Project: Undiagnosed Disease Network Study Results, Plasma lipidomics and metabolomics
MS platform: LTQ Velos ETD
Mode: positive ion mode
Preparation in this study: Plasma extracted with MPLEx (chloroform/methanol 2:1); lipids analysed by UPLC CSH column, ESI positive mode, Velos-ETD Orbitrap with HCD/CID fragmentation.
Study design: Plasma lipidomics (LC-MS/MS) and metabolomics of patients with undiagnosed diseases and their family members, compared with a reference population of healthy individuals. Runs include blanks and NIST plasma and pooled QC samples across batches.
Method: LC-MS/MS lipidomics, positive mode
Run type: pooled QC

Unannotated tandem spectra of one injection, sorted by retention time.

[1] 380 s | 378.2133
m/z 361.1643 939; 360.2778 999; 359.4122 308; 318.0518 240; 248.1183 480; 157.1329 616; 141.1376 338; 123.0870 424; 115.0451 538; 113.0821 529; 111.1304 323; 101.1356 265; 99.1355 619; 95.1263 254

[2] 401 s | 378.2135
m/z 361.2505 863; 360.2768 999; 359.3653 366; 343.1110 218; 318.1809 150; 248.1514 225; 157.0533 447; 141.1346 202; 123.1326 358; 115.0391 384; 111.1264 203; 101.1388 205; 99.0620 570; 97.1247 288

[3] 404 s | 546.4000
m/z 528.3372 74; 186.0784 194; 185.0776 330; 184.0740 999; 105.1104 117; 104.1072 412

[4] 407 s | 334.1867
m/z 317.1898 999; 316.2810 724; 299.2451 261; 274.3146 132; 259.0190 160; 215.2317 176; 171.1295 348; 169.0919 177; 167.1317 163; 149.1417 189; 115.1420 165; 113.0543 178; 101.1097 295; 99.0608 272

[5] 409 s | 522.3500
m/z 522.3480 173; 504.3375 89; 186.0785 222; 185.0778 366; 184.0742 999; 105.1105 123; 104.1073 394

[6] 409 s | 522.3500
m/z 504.3450 549; 503.3871 999; 185.0700 98; 184.0730 285

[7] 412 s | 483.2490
m/z 483.2501 999; 464.3148 87; 439.2241 35; 337.2750 111; 185.0777 41; 184.0740 758; 146.9823 243; 104.1072 310

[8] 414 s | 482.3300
m/z 464.3765 999; 184.0789 265; 104.1349 108

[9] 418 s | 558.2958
m/z 549.8713 51; 541.3619 224; 540.4573 197; 539.5030 46; 523.2485 64; 506.9389 57; 502.3789 88; 499.2510 999; 372.3535 80; 371.3149 80

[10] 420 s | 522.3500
m/z 504.4131 999; 503.4476 204; 461.2685 50; 186.0358 48; 185.0673 72; 184.0672 178

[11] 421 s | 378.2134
m/z 361.2016 646; 360.3665 999; 359.3680 328; 343.2643 163; 318.2303 231; 248.0760 301; 157.0706 354; 141.0918 195; 123.0746 259; 115.1172 276; 101.0485 217; 99.0468 522; 97.0849 327; 95.1188 121

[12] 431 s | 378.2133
m/z 361.1909 749; 360.3217 999; 343.2238 170; 318.2067 295; 248.2246 279; 231.1929 102; 157.1419 415; 142.1730 132; 141.0630 276; 123.1498 227; 113.1170 328; 111.1102 198; 99.1266 442; 97.0520 369

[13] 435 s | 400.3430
m/z 400.3395 999; 383.2140 22; 341.2841 529; 311.3043 22; 300.1592 150; 299.1876 282; 239.2592 68; 199.0816 48; 85.0391 51

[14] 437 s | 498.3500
m/z 480.3936 992; 479.4035 671; 478.5503 48; 186.0456 197; 185.0637 390; 184.1052 999

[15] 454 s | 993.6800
m/z 601.4577 302; 600.4850 446; 599.4876 259; 512.4001 40; 511.3671 83; 510.3456 47; 498.3334 521; 497.3772 999; 496.4144 785; 480.3405 85; 479.3401 144; 478.3409 102

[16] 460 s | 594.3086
m/z 577.3455 66; 576.4446 163; 575.4464 116; 535.2893 332; 534.2716 999; 478.2408 98; 475.2869 81; 431.1740 41; 184.0455 41

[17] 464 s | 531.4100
m/z 531.4052 230; 513.3973 101; 512.3954 52; 186.0784 204; 185.0777 334; 184.0741 999; 105.1104 123; 104.1072 420

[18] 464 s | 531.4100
m/z 513.4124 754; 512.4666 999; 186.0408 40; 185.0707 103; 184.0797 306

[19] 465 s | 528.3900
m/z 528.3947 530; 510.3842 125; 184.0739 999; 104.1071 428

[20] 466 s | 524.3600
m/z 506.3864 999; 505.4261 393; 186.0818 55; 185.0832 105; 184.0570 250

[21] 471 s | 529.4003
m/z 512.4021 999; 511.4281 435; 185.0804 50; 184.0544 272

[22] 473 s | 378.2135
m/z 361.2608 999; 360.2387 844; 359.2331 324; 342.9786 237; 248.2107 236; 195.1862 271; 157.0495 401; 141.0745 220; 123.0768 238; 115.0630 255; 113.0640 198; 111.1416 218; 101.1340 203; 99.1294 414

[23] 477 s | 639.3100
m/z 639.3136 161; 583.2510 999; 582.2480 273; 527.1882 292; 526.1855 159; 395.0934 65; 394.0908 90; 393.0877 46

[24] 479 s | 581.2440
m/z 526.1464 597; 525.3263 999

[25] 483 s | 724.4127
m/z 715.9128 564; 707.5291 882; 706.5270 999; 705.5539 185; 689.5051 433; 665.4623 290; 664.4478 510; 663.1656 470; 661.4556 212; 638.3726 187; 594.4159 529; 593.3995 208; 537.3431 170; 480.3144 295

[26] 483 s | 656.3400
m/z 639.3835 999; 638.5072 105; 600.3428 135; 599.3495 42

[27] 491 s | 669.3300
m/z 669.3344 884; 614.2772 65; 613.2720 999; 557.2092 318; 369.1841 568; 313.1214 110; 283.1109 48; 181.0268 41

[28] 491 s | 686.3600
m/z 669.3740 999; 401.2162 105; 386.2196 140

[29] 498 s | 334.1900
m/z 317.2524 999; 316.2388 503; 299.2138 210; 257.2693 148; 215.1788 175; 171.1695 192; 169.0962 194; 157.0127 236; 149.1796 199; 115.1480 173; 113.1338 288; 111.1255 165; 101.1137 231; 97.0164 287

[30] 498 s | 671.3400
m/z 671.3359 593; 615.2773 999; 614.2736 638; 559.2135 422; 558.2113 401; 557.2086 91; 371.1897 469; 370.1871 777; 369.1835 476; 314.1242 198; 313.1210 212; 284.1134 87; 283.1107 82; 181.0266 216

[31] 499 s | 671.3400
m/z 615.2471 738; 614.3610 999; 613.5593 165; 559.2208 41; 558.2216 57; 370.1792 60; 369.1706 46

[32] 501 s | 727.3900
m/z 727.3887 287; 669.3330 999; 653.8010 40; 613.2695 358; 607.5804 47; 463.0900 40; 427.4367 43; 414.7022 45; 369.1809 117

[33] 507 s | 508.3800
m/z 491.2823 90; 490.3341 284; 489.3368 105; 473.3066 42; 450.3813 41; 449.2850 102; 448.2138 59; 447.2686 40; 431.2153 75; 184.0111 92; 104.0569 999

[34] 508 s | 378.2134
m/z 337.2062 65; 319.1955 999; 318.2115 118; 141.0916 52; 115.0757 50; 113.0605 40; 99.0441 132; 97.0649 75

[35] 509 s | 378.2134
m/z 361.1496 288; 360.2788 228; 343.1032 60; 319.2145 999; 318.2203 100; 248.0361 73; 195.1302 87; 157.0286 160; 123.0571 71; 115.1403 86; 113.0071 66; 111.0354 60; 101.0957 64; 99.0014 109

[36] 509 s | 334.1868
m/z 317.1426 999; 316.2425 513; 298.8629 198; 215.1949 189; 171.0550 170; 169.1231 330; 167.1559 151; 157.1295 166; 115.1078 214; 113.0789 232; 109.0468 137; 101.1146 229; 99.0950 207; 97.0994 266

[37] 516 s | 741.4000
m/z 741.3983 360; 683.3500 999; 627.2872 289; 369.1840 92; 123.0420 48

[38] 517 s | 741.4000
m/z 723.5748 54; 683.4338 999

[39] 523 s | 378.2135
m/z 361.2771 999; 360.2549 917; 359.2096 149; 343.1926 240; 342.3470 146; 318.3221 413; 248.1401 298; 195.1131 151; 157.0922 373; 155.0972 137; 141.1497 212; 123.0435 196; 113.0962 303; 101.0326 214

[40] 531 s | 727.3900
m/z 709.4028 999; 683.2796 302; 669.4906 816; 667.4844 616; 666.6642 249; 639.5081 346; 629.3431 332; 597.3496 764; 581.4037 265; 483.2564 327; 481.3517 262; 409.4188 268; 365.2623 237; 295.1010 263

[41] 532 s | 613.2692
m/z 613.2715 271; 557.2087 718; 501.1457 84; 369.1839 266; 313.1210 999; 283.1107 125; 245.0948 85; 227.0478 59; 189.0318 57; 181.0268 84

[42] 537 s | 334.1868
m/z 317.1347 999; 316.2136 763; 298.9399 293; 274.1129 154; 215.1445 207; 171.1911 304; 169.2070 287; 167.0748 207; 149.1467 197; 123.1314 160; 115.1338 229; 113.1552 205; 101.1127 346; 99.0003 176

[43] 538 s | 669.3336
m/z 669.3334 450; 613.2712 939; 557.2086 566; 369.1837 999; 313.1210 313; 283.1104 120; 245.0946 84; 195.0425 41; 181.0267 176

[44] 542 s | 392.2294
m/z 375.1799 999; 374.2719 817; 373.3062 264; 357.2944 236; 332.1453 168; 329.1013 260; 280.2400 277; 279.1814 233; 195.1892 255; 156.9466 249; 149.0857 370; 113.1542 325; 99.0305 320; 97.0635 207

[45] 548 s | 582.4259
m/z 565.4131 265; 564.5693 77; 524.3841 999; 283.1887 55

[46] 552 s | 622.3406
m/z 605.3414 127; 604.4614 284; 603.6379 44; 587.4091 49; 563.2721 195; 562.3123 999; 506.2747 133; 503.2860 100; 481.4305 85; 459.1727 46

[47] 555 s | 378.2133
m/z 361.2117 901; 360.3317 999; 343.1746 298; 248.2117 236; 231.1785 132; 157.0589 528; 141.0443 319; 123.1244 303; 115.0382 474; 113.0617 205; 111.1164 262; 101.0405 189; 99.0637 451; 97.0571 348

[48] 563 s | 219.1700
m/z 201.1934 999; 191.1840 279; 178.0901 130; 177.1290 437; 175.0270 170; 173.2143 145; 163.2115 120; 161.1624 326; 160.1362 74; 159.0807 680; 149.1888 92; 135.1495 104; 123.1218 97; 107.1428 60

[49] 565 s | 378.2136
m/z 361.2082 999; 360.3281 928; 359.3555 216; 343.1949 250; 318.3253 248; 248.2772 243; 157.0395 354; 141.1447 269; 123.1318 312; 115.1554 354; 113.0919 282; 111.0846 234; 99.0604 474; 97.0385 461

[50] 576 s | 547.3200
m/z 530.3546 331; 529.4757 999; 528.5175 232; 512.4148 78; 511.5107 86; 503.3081 78; 489.3666 119; 488.3330 57; 487.3318 288; 485.4889 59; 459.3936 123; 447.3343 68; 417.2226 129; 405.3108 66

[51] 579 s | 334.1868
m/z 317.1859 999; 316.2530 611; 299.2342 256; 274.2629 122; 215.2430 179; 171.0963 181; 169.1432 287; 167.1398 142; 157.0958 160; 149.1290 199; 115.1324 209; 113.1493 216; 111.0929 125; 99.0654 241

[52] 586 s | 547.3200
m/z 530.3192 409; 529.4697 999; 528.6185 339; 512.3280 96; 511.4486 125; 503.4593 92; 501.4110 84; 489.2948 170; 488.3231 66; 487.3129 389; 485.4305 66; 459.3756 139; 443.3447 63; 417.2300 251

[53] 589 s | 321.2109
m/z 321.2149 999; 304.2642 31; 303.1664 317; 285.2254 43; 279.2503 25; 276.9474 22; 275.1864 41; 263.1786 46; 261.0862 64; 233.1434 49; 219.0898 14; 193.1689 14; 191.1276 17; 123.1083 27

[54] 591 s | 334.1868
m/z 317.1841 999; 316.2342 460; 299.1622 222; 274.2460 120; 215.2057 280; 171.1346 299; 169.1094 241; 157.1123 294; 149.0627 152; 115.1158 142; 113.1113 305; 101.0727 346; 99.0116 163; 97.1218 336

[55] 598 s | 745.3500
m/z 688.3040 82; 687.2989 999; 631.2365 587; 253.1076 48; 211.0946 57; 197.0796 52; 195.0993 94; 184.0738 149; 181.0836 85; 177.1127 97; 137.0585 65; 134.0898 57; 133.0863 232; 123.0421 153

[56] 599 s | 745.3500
m/z 728.5627 240; 727.5297 531; 687.2799 999; 685.3684 45; 615.3635 55

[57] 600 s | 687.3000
m/z 687.3002 494; 632.2415 219; 631.2377 999; 576.1782 81; 575.1747 430; 519.1122 53; 388.1537 48; 387.1504 387; 331.0879 73; 198.9931 57

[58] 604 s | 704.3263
m/z 696.0847 116; 695.2990 709; 687.3519 999; 686.6968 112

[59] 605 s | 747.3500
m/z 739.2885 72; 738.4796 48; 730.7067 179; 729.4692 521; 689.4030 999; 688.5425 355; 687.2888 186; 659.5506 51; 617.5198 92; 615.4777 57; 561.4814 51; 547.3261 81

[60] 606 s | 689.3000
m/z 689.2988 183; 633.2360 999; 632.2399 303; 577.1727 856; 576.1775 276; 521.1099 173; 389.1473 660; 388.1532 212; 387.1499 143; 333.0842 271; 332.0906 76; 331.0872 78; 200.9897 224; 198.9928 117

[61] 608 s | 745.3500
m/z 728.6830 208; 727.6512 510; 726.6661 86; 687.3385 999; 685.4888 65; 684.8469 46; 657.5417 47; 615.4603 97; 501.4299 46; 184.0407 52

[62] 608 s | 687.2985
m/z 687.2993 206; 631.2371 999; 575.1741 903; 519.1113 199; 387.1499 796; 331.0873 328; 198.9928 267

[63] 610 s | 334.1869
m/z 317.2497 999; 316.2166 594; 299.1280 174; 274.2025 119; 215.1001 157; 171.1032 177; 169.0936 220; 167.0377 180; 157.0310 182; 115.0702 226; 113.0948 206; 109.0737 171; 101.0262 288; 97.0910 280

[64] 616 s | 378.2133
m/z 361.1959 933; 360.3029 999; 343.2025 215; 318.1082 287; 274.1489 142; 248.1045 356; 231.0413 116; 157.0377 362; 141.0320 295; 123.0654 192; 113.0725 359; 101.1334 215; 99.0340 620; 97.1061 416

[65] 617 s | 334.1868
m/z 317.2323 999; 316.2997 701; 299.1537 220; 274.2063 149; 215.2032 274; 171.2169 272; 169.1553 283; 157.0027 248; 149.0538 169; 123.1531 265; 115.1418 202; 113.1514 286; 99.0621 287; 97.1363 381

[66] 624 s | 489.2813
m/z 480.8216 472; 472.2979 434; 471.4276 999; 470.4925 140; 454.2966 132; 453.1786 204; 446.2564 149; 445.3433 292; 443.4066 90; 431.3389 199; 429.1629 267; 401.0492 527; 359.1230 122; 269.2568 116

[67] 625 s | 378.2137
m/z 361.2793 999; 360.2601 841; 359.4149 191; 343.2448 278; 318.1685 224; 248.1576 256; 157.1371 451; 141.0391 304; 115.1243 294; 113.1376 344; 111.1371 231; 101.1031 266; 99.0332 592; 97.0869 271

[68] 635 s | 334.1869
m/z 317.2226 999; 316.2297 404; 299.3147 260; 274.2243 105; 215.2036 171; 171.0991 89; 169.1409 139; 157.0495 105; 149.0189 80; 115.0629 93; 113.0819 110; 109.1292 74; 101.1065 135; 97.0925 162

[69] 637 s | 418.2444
m/z 402.2121 345; 401.2569 999; 384.1772 88; 383.3456 98; 373.2369 84; 363.2546 158; 361.2716 116; 359.1595 222; 331.3444 100; 305.1226 62; 293.1614 60; 285.2764 63; 275.1300 89; 123.0310 60

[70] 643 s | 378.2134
m/z 361.3015 999; 360.2561 948; 343.1696 235; 318.2408 275; 248.1577 238; 157.0740 463; 141.0745 297; 123.0946 172; 115.1214 353; 113.1362 271; 111.0789 189; 101.0729 220; 99.1140 566; 97.0335 373

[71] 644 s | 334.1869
m/z 317.2152 999; 316.2414 406; 299.3561 149; 215.1818 148; 171.1033 112; 169.1244 169; 167.0431 98; 157.1929 155; 123.0964 100; 115.0669 121; 113.0595 214; 109.0978 116; 99.1388 94; 97.1294 199

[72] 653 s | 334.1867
m/z 317.1996 999; 316.2101 494; 299.2466 277; 298.2635 132; 215.1785 142; 171.1943 136; 169.1927 135; 167.2080 138; 157.0714 121; 149.0262 131; 115.0826 176; 113.1124 132; 109.1457 124; 97.1174 261

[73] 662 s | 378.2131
m/z 361.2668 999; 360.3796 864; 343.1449 230; 318.2684 202; 248.3068 207; 157.0990 492; 141.0720 246; 123.0849 171; 115.1439 270; 113.1315 282; 111.1446 212; 101.0388 190; 99.0125 517; 97.0878 351

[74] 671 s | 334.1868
m/z 317.1493 999; 316.1781 475; 299.1072 180; 215.1306 167; 171.1360 224; 169.1198 188; 157.1346 202; 123.1148 155; 114.9285 157; 113.1272 249; 111.1373 165; 109.0373 152; 101.0478 248; 96.9980 198

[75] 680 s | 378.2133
m/z 361.2654 823; 360.2518 999; 343.2001 359; 342.3725 146; 318.1413 149; 248.0849 338; 157.1050 422; 141.0648 216; 123.1392 246; 115.0720 352; 113.0890 269; 101.1001 175; 99.0244 377; 97.0996 280

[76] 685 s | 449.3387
m/z 449.3342 999; 432.2604 185; 431.2989 579; 413.2948 67; 405.2591 66; 403.3795 59; 391.3459 116; 389.1888 226; 387.3469 48; 361.3340 144; 349.2950 82; 335.1623 130; 319.1743 73; 290.9469 45

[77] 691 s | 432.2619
m/z 416.2499 737; 415.2922 999; 398.2658 75; 397.2560 180; 389.1912 77; 387.2774 101; 375.3085 80; 373.1494 191; 345.2048 105; 333.2320 75; 321.2427 81; 319.2711 63; 279.2633 57; 123.0669 59

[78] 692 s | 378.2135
m/z 361.2587 800; 360.2750 999; 359.4010 294; 343.2071 244; 318.1697 324; 314.8885 155; 248.2286 285; 157.1663 491; 123.0936 297; 115.0979 406; 113.0487 272; 101.0957 243; 99.0404 479; 97.0805 296

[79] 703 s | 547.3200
m/z 530.3228 251; 529.4193 999; 528.4437 182; 512.3546 105; 511.4523 61; 502.6826 42; 501.4220 43; 489.2231 135; 487.2433 206; 473.3380 41; 459.2891 94; 433.2758 41; 417.1883 139; 267.1251 41

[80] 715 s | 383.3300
m/z 365.2516 999; 347.1908 100; 337.2619 125; 325.2054 73; 323.1564 232; 295.1633 180; 267.1117 73; 253.1225 198; 247.2406 93; 239.2100 111; 163.1056 113; 157.1404 86; 137.1018 81; 123.0654 112

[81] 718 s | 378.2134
m/z 361.1785 898; 360.2994 999; 343.1635 391; 318.1887 309; 248.1273 221; 157.1288 509; 141.1849 240; 123.0769 223; 115.0619 329; 113.0687 243; 111.1261 206; 101.0561 234; 99.0794 477; 97.1000 345

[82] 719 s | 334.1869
m/z 317.2341 999; 316.2807 636; 299.1771 275; 215.1451 177; 171.0331 266; 169.1097 309; 157.1298 216; 149.1206 184; 123.0424 189; 115.1144 180; 113.0765 227; 109.1198 138; 99.0540 164; 97.1179 448

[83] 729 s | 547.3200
m/z 538.6808 68; 530.3655 301; 529.4885 999; 528.6003 280; 512.2925 96; 511.3701 53; 503.2982 57; 501.3442 47; 489.2256 108; 487.2579 125; 473.3443 44; 459.2195 113; 445.4141 68; 417.2873 106

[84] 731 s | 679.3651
m/z 670.7158 373; 662.4835 788; 661.5233 935; 651.3099 512; 649.5484 501; 621.4130 387; 619.6877 999; 551.3963 312; 549.2495 342; 437.3532 319; 435.3516 288; 357.1769 287; 338.9846 381; 237.1802 308

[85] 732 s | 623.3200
m/z 623.3189 999; 566.2534 31; 435.1617 118; 434.1591 590; 433.1557 404; 378.0966 62; 377.0928 64; 321.0306 31; 296.1141 31; 295.1103 38; 244.9985 68; 189.1643 29; 148.1208 42; 147.1175 72

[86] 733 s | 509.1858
m/z 453.1116 999; 397.0890 47; 279.1304 83; 223.0629 129

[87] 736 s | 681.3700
m/z 672.8435 109; 663.3525 169; 662.5621 78; 639.3840 84; 622.3364 999; 621.2695 267; 551.2523 151; 518.6741 76; 501.5710 82; 500.5302 162; 437.1289 92; 351.3627 60; 307.2390 61; 262.2934 92

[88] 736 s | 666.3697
m/z 621.3122 999; 565.2497 138; 509.1870 400; 453.1244 81; 433.1553 56; 335.1783 99; 279.1154 84; 271.2065 67

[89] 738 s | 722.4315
m/z 714.0769 76; 705.5794 999; 704.6407 363; 703.7947 141; 692.0607 90; 687.5158 148; 663.4940 103; 662.3848 140; 661.4706 76; 634.3840 77; 621.6260 79; 592.3625 208; 534.5339 78; 409.2960 99

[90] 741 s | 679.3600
m/z 662.5198 999; 661.8146 352; 661.1457 499; 621.5849 211; 589.4114 226; 563.4364 339; 549.4018 235; 463.3043 226; 451.4123 205; 435.3320 244; 421.3353 202; 377.4330 188; 365.2138 334; 279.1581 230

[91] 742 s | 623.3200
m/z 623.3184 999; 435.1611 118; 434.1585 544; 433.1552 322; 378.0959 60; 377.0922 55; 321.0299 22; 296.1143 28; 295.1101 34; 244.9979 59; 239.0473 24; 189.1644 23; 148.1207 37; 147.1174 58
